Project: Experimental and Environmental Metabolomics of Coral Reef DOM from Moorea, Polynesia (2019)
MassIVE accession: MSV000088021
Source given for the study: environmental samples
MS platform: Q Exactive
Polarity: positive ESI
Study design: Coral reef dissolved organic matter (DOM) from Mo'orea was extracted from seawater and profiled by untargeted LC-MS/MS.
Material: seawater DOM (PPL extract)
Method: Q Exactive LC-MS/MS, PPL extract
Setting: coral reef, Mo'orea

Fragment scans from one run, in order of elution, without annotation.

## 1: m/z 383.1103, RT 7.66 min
Major (>25%): m/z 383.111
Minor (<25%): m/z 81.070,93.070,95.085,105.070,107.086,109.065,111.044,119.086,121.101,123.081,129.055,137.096,165.091,302.183,330.176,348.190,366.202
